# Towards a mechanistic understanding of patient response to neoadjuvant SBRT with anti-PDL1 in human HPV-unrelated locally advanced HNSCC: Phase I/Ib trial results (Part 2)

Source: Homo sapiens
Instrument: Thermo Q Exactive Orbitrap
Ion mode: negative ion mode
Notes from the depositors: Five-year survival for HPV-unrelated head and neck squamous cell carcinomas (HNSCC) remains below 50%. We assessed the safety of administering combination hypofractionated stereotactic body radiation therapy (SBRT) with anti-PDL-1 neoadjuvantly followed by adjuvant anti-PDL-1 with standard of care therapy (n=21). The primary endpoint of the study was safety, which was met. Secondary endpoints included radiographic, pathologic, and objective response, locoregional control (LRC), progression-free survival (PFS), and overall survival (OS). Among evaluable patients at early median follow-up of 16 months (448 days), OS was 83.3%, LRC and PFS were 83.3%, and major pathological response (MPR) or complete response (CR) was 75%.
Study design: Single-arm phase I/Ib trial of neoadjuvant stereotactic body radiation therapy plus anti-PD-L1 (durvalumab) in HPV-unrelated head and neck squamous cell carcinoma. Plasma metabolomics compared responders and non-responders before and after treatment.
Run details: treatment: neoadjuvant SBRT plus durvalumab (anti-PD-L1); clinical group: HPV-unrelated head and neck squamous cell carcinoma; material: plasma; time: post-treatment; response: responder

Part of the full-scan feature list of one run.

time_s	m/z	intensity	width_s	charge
98	118.965	2.1e4	15	-
98	227.916	1.5e4	41	-
98	105.018	1.3e4	54	-
98	136.931	1.3e4	19	-
98	168.040	1.1e4	49	-
98	106.927	1.1e4	9	-
98	170.056	1.1e4	50	-
98	208.939	1.0e4	41	-
98	148.918	8.8e3	10	-
98	210.925	7.7e3	14	-
98	105.029	6.9e3	26	-
98	211.882	6.4e3	11	-
98	111.038	5.9e3	10	-
98	130.094	5.9e3	12	-
98	76.011	5.2e3	8	-
98	142.061	5.1e3	6	-
98	102.063	5.0e3	8	-
98	116.958	4.8e3	5	-
98	166.993	4.6e3	3	-
99	93.027	1.1e4	48	-
99	130.050	9.7e3	54	-
99	130.956	9.0e3	7	-
99	214.948	7.1e3	12	-
99	140.001	6.9e3	43	-
99	139.075	6.2e3	6	-
99	174.889	2.9e4	41	-
99	213.185	9.2e3	14	-
99	172.141	7.1e3	27	-
99	168.951	6.5e3	4	-
99	234.923	6.1e3	4	-
99	158.938	4.4e3	6	-
100	288.778	1.3e4	53	-
100	144.110	8.7e3	22	-
100	132.980	8.7e3	16	-
100	105.959	5.6e3	9	-
100	207.105	4.9e3	4	-
100	193.910	5.3e4	47	-
100	102.018	4.8e4	51	-
100	137.034	4.6e4	54	-
100	90.018	3.8e4	39	-
100	142.974	3.7e4	10	-
100	130.982	2.7e4	45	-
100	100.963	1.8e4	6	-
100	117.029	1.7e4	41	-
100	99.027	1.6e4	41	-
100	78.917	9.0e3	54	-
100	210.900	7.4e3	39	-
100	194.988	6.7e3	7	-
100	101.974	6.1e3	43	-
100	112.026	6.1e3	34	-
100	144.065	5.6e3	6	-
100	147.920	5.4e3	15	-
100	213.149	5.2e3	3	-
100	147.055	5.2e3	14	-
101	128.958	1.0e5	12	-
101	196.842	9.7e4	15	-
101	198.839	6.1e4	51	-
101	313.826	1.8e4	54	-
101	80.915	9.5e3	53	-
101	190.928	7.9e3	13	-
101	146.937	6.5e3	29	-
101	248.960	6.4e3	6	-
101	240.981	5.8e3	4	-
101	114.988	5.6e3	6	-
101	187.009	4.8e4	41	-
101	180.972	1.7e4	12	-
101	309.823	1.6e4	50	-
101	116.078	9.9e3	36	-
101	171.001	9.9e3	7	-
101	119.946	9.5e3	10	-
102	178.942	1.4e4	9	-
102	192.964	6.3e3	10	-
102	146.960	1.1e5	15	-
102	172.993	6.9e4	8	-
102	203.990	8.6e3	9	-
102	159.040	7.7e3	46	-
102	171.040	6.6e3	4	-
102	184.915	5.4e3	6	-
103	130.086	3.0e4	2	-
103	178.948	6.9e3	10	-
103	167.045	5.8e3	5	-
103	134.046	3.3e4	2	-
104	307.047	8.6e4	1	-
104	131.070	5.8e4	3	-
104	186.113	5.7e4	1	-
104	164.071	4.6e4	3	-
104	194.081	3.9e4	2	-
104	229.108	3.3e4	3	-
104	215.092	2.2e4	5	-
104	231.937	1.8e4	2	-
104	141.054	1.7e4	16	-
104	112.998	1.7e4	48	-
104	110.035	1.7e5	14	-
104	65.013	1.7e5	54	-
104	204.066	1.6e5	2	-
104	137.023	1.5e5	2	-
104	136.050	1.5e5	44	-
104	122.035	1.4e5	53	-
104	123.055	1.3e5	13	-
104	148.050	1.2e5	4	-
104	82.040	1.2e5	18	-
104	232.059	1.2e5	1	-
104	287.044	1.2e5	2	-
104	134.035	1.2e5	6	-
104	116.049	1.1e5	2	-
104	233.067	1.1e5	1	-
104	298.807	1.1e5	53	-
104	130.065	9.3e4	2	-
104	261.041	8.6e4	2	-
104	243.123	8.4e4	3	-
104	189.112	7.9e4	3	-
104	171.138	7.7e4	24	-
104	100.039	6.9e4	43	-
104	185.081	6.9e4	4	-
104	195.065	6.9e4	3	-
104	87.018	6.5e4	54	-
104	261.134	6.1e4	3	-
104	101.034	5.9e4	52	-
104	65.997	5.7e4	4	-
104	98.034	5.6e4	11	-
104	100.932	5.5e4	2	-
104	245.139	5.2e4	5	-
104	140.045	4.9e4	47	-
104	114.933	4.8e4	22	-
104	164.045	4.1e4	13	-
104	152.045	4.0e4	52	-
104	139.050	4.0e4	13	-
104	118.925	3.9e4	15	-
104	166.061	3.7e4	8	-
104	94.028	3.6e4	4	-
104	111.055	3.6e4	3	-
104	127.039	3.4e4	12	-
104	273.134	3.4e4	4	-
104	156.066	3.4e4	4	-
104	104.024	2.9e4	13	-
104	81.044	2.8e4	4	-
104	244.931	2.7e4	36	-
104	146.035	2.6e4	5	-
104	67.029	2.5e4	3	-
104	161.046	2.4e4	5	-
104	79.029	2.3e4	13	-
104	160.039	2.1e4	3	-
104	175.097	2.1e4	2	-
104	112.014	2.1e4	13	-
104	113.059	2.0e4	12	-
104	207.926	1.9e4	16	-
104	89.013	1.7e4	7	-
104	88.011	1.7e4	14	-
104	135.030	1.2e4	11	-
104	190.948	1.7e5	1	-
104	142.065	1.6e5	1	-
104	539.250	1.6e5	2	-
104	311.666	1.6e5	2	-
104	101.059	1.4e5	35	-
104	218.996	1.4e5	1	-
104	117.927	1.2e5	53	-
104	245.067	1.1e5	1	-
104	72.008	1.1e5	55	-
104	87.044	1.0e5	20	-
104	213.113	9.7e4	2	-
104	186.055	9.7e4	2	-
104	262.620	8.5e4	2	-
104	105.044	8.4e4	9	-
104	156.102	7.8e4	1	-
104	145.086	7.5e4	4	-
104	273.107	7.4e4	1	-
104	135.044	6.2e4	2	-
104	71.012	4.8e4	27	-
104	227.092	4.7e4	4	-
104	310.658	4.2e4	2	-
104	241.108	3.6e4	4	-
104	112.039	3.3e4	13	-
104	133.039	3.2e4	8	-
104	92.973	3.1e4	32	-
104	110.023	3.1e4	54	-
104	165.055	3.1e4	4	-
104	193.050	2.8e4	1	-
104	171.047	2.4e4	2	-
104	177.055	2.4e4	3	-
104	125.096	2.3e4	2	-
104	270.812	2.3e4	54	-
104	139.075	2.3e4	5	-
104	285.134	2.2e4	6	-
104	299.150	2.2e4	6	-
104	253.108	2.2e4	4	-
104	192.927	2.0e4	16	-
104	113.988	1.9e4	15	-
104	167.070	1.8e4	8	-
104	201.077	1.7e4	6	-
104	158.955	1.7e4	6	-
104	84.021	1.6e4	21	-
104	128.070	1.3e4	13	-
105	385.169	1.4e5	1	-
105	155.070	1.4e5	2	-
105	79.955	1.1e5	1	-
105	255.233	7.9e4	32	-
105	258.171	7.4e4	2	-
105	199.097	7.0e4	5	-
105	525.270	5.4e4	1	-
105	151.050	4.5e4	2	-
105	167.019	2.4e4	3	-
105	127.075	2.4e4	12	-
105	160.953	2.3e4	13	-
105	346.993	2.1e4	54	-
105	329.160	1.6e4	2	-
105	140.034	1.5e4	9	-
105	164.082	1.4e4	2	-
105	198.077	1.4e4	2	-
105	171.077	1.2e4	5	-
105	188.006	1.5e5	2	-
105	158.118	1.5e5	2	-
105	257.139	1.4e5	4	1
105	309.101	1.1e5	2	-
105	73.028	8.6e4	18	-
105	197.081	4.7e4	3	-
105	201.025	4.5e4	21	-
105	294.812	2.9e4	28	-
105	123.044	2.8e4	4	-
105	215.009	2.7e4	22	-
105	122.023	2.6e4	19	-
105	162.019	2.5e4	3	-
105	317.160	1.9e4	2	-
105	227.201	1.8e4	26	-
105	96.044	1.5e4	14	-
106	200.128	1.7e5	2	-
106	143.107	1.3e5	23	-
106	158.977	1.3e5	11	1
106	192.082	1.2e5	2	-
106	415.197	1.2e5	1	-
106	146.960	1.1e5	3	-
106	387.185	8.0e4	2	-
106	153.091	7.1e4	3	-
106	377.160	4.1e4	2	-
106	242.943	3.5e4	4	-
106	227.041	2.7e4	3	-
106	99.044	2.7e4	16	-
106	141.066	2.5e4	6	-
106	166.923	2.3e4	5	-
106	301.165	2.2e4	4	-
106	155.107	2.2e4	5	-
106	142.050	2.1e4	31	-
106	256.959	1.8e4	7	-
106	254.140	1.5e4	2	-
106	383.153	1.4e5	2	-
106	259.155	1.3e5	2	-
106	164.926	7.4e4	3	-
106	271.155	6.5e4	4	-
106	331.176	4.8e4	2	-
106	295.131	4.6e4	2	-
106	148.039	4.3e4	2	-
106	149.936	4.2e4	15	-
106	215.001	3.3e4	2	-
106	163.951	3.2e4	19	-
106	565.301	3.0e4	1	-
106	192.928	2.6e4	7	-
106	178.942	1.8e4	3	-
106	313.166	1.5e4	7	-
106	183.102	9.0e4	6	1
106	172.993	8.5e4	4	-
106	234.975	7.5e4	6	-
106	235.973	5.1e4	20	-
106	177.967	4.6e4	20	-
106	223.097	4.2e4	3	-
106	160.938	4.0e4	16	-
106	146.922	3.9e4	7	-
106	239.128	3.9e4	3	-
106	283.119	3.8e4	3	-
106	328.162	3.8e4	2	-
106	195.138	3.5e4	2	-
106	193.926	3.4e4	13	-
106	221.957	3.3e4	16	-
106	269.140	3.0e4	6	-
106	241.057	2.6e4	4	-
106	236.971	2.6e4	7	-
106	391.176	2.5e4	2	-
106	411.185	2.4e4	2	-
106	90.932	2.3e4	45	-
106	207.941	2.1e4	30	-
106	126.055	1.4e4	16	-
106	162.933	1.4e4	4	-
106	311.150	1.3e4	4	-
106	148.918	1.3e4	3	-
107	464.301	1.6e5	2	-
107	229.017	1.0e5	2	-
107	465.249	6.8e4	1	-
107	321.147	5.7e4	3	-
107	202.090	3.6e4	2	-
107	567.318	3.0e4	2	-
107	237.077	2.5e4	6	-
107	267.124	2.4e4	6	-
107	161.063	1.4e4	2	-
107	201.112	1.2e5	5	-
107	179.070	5.7e4	3	-
107	307.053	1.5e4	3	-
108	180.102	1.6e5	1	-
108	248.080	1.4e5	2	2
108	141.091	7.3e4	3	-
108	323.163	2.2e4	2	-
108	345.050	9.8e4	8	1
108	225.113	7.2e4	3	-
108	300.043	6.9e4	4	-
108	267.073	6.6e4	4	-
108	435.146	6.3e4	1	-
108	100.932	5.6e4	3	-
108	160.934	5.2e4	7	-
108	115.919	5.0e4	9	-
108	377.021	4.9e4	4	-
108	471.242	4.5e4	2	-
108	301.041	4.5e4	4	-
108	353.031	4.3e4	4	-
108	276.054	4.3e4	3	-
108	144.922	4.3e4	5	-
108	235.117	3.8e4	1	-
108	223.101	3.0e4	3	-
108	273.171	3.0e4	4	-
108	283.155	2.6e4	6	-
108	93.000	2.5e4	6	-
108	341.002	2.4e4	4	-
108	99.924	2.4e4	3	-
108	355.028	2.0e4	3	-
108	147.027	1.9e4	3	-
108	165.836	1.9e4	2	-
108	163.839	1.9e4	2	-
108	222.955	1.8e4	3	-
108	136.039	1.7e4	8	-
108	94.924	1.2e4	10	-
108	159.938	1.1e4	7	-
108	342.998	9.7e3	2	-
109	363.060	7.1e4	4	-
109	343.140	6.7e4	2	-
109	297.134	5.1e4	3	-
109	287.150	3.0e4	3	-
109	168.102	2.9e4	3	-
109	209.085	2.4e4	3	-
109	342.000	2.4e4	4	-
109	339.003	1.9e4	3	-
109	329.109	1.5e4	6	-
109	196.842	1.4e4	8	-
109	305.032	1.3e4	5	-
109	363.942	1.2e4	2	-
109	307.065	1.2e4	4	-
109	125.054	1.2e4	11	-
109	112.998	1.1e4	3	-
109	118.931	9.1e3	9	-
109	427.216	6.6e4	2	-
109	211.097	3.5e4	3	-
109	197.118	2.4e4	10	-
109	302.073	2.3e4	4	-
109	181.086	2.2e4	7	-
109	76.968	2.0e4	5	-
109	155.081	1.6e4	3	-
109	281.088	1.5e4	5	-
109	325.166	1.5e4	3	-
109	205.086	1.3e4	5	-
109	278.051	1.2e4	4	-
109	135.970	1.2e4	10	-
109	169.061	8.2e3	3	-
109	221.067	1.6e5	6	-
109	517.244	1.4e5	2	-
109	220.941	1.3e5	1	-
109	227.128	1.3e5	6	-
109	564.330	1.2e5	7	-
109	183.138	9.5e4	2	-
109	443.141	4.9e4	5	1
109	135.894	4.4e4	8	-
109	590.346	4.2e4	8	1
109	237.112	4.2e4	2	-
109	359.171	4.1e4	2	-
109	295.155	3.0e4	2	-
109	297.065	2.8e4	5	-
109	193.086	2.7e4	4	-
109	265.093	2.6e4	5	-
109	153.055	2.5e4	1	-
109	165.091	2.0e4	3	-
109	604.362	1.9e4	8	-
109	132.899	1.8e4	7	-
109	302.197	1.7e4	3	-
109	152.967	1.5e4	4	-
109	92.926	1.5e4	10	-
109	327.181	1.2e4	6	-
109	119.033	9.6e3	8	-
109	191.071	9.4e3	3	-
109	132.867	9.1e3	4	-
110	244.908	9.7e4	2	-
110	246.905	8.5e4	2	-
110	207.066	2.1e4	2	-
110	276.058	1.6e4	3	-
110	251.113	1.3e4	7	-
110	195.102	1.7e5	2	-
110	253.108	1.5e5	2	-
110	167.107	2.4e4	3	-
110	136.015	1.2e4	3	-
111	187.133	1.5e5	3	1
111	136.890	1.1e5	8	-
111	395.189	7.3e4	2	-
111	135.044	5.8e4	5	-
111	151.039	3.9e4	4	-
111	519.260	2.6e4	2	-
111	153.867	2.1e4	7	-
111	155.865	1.5e4	7	-
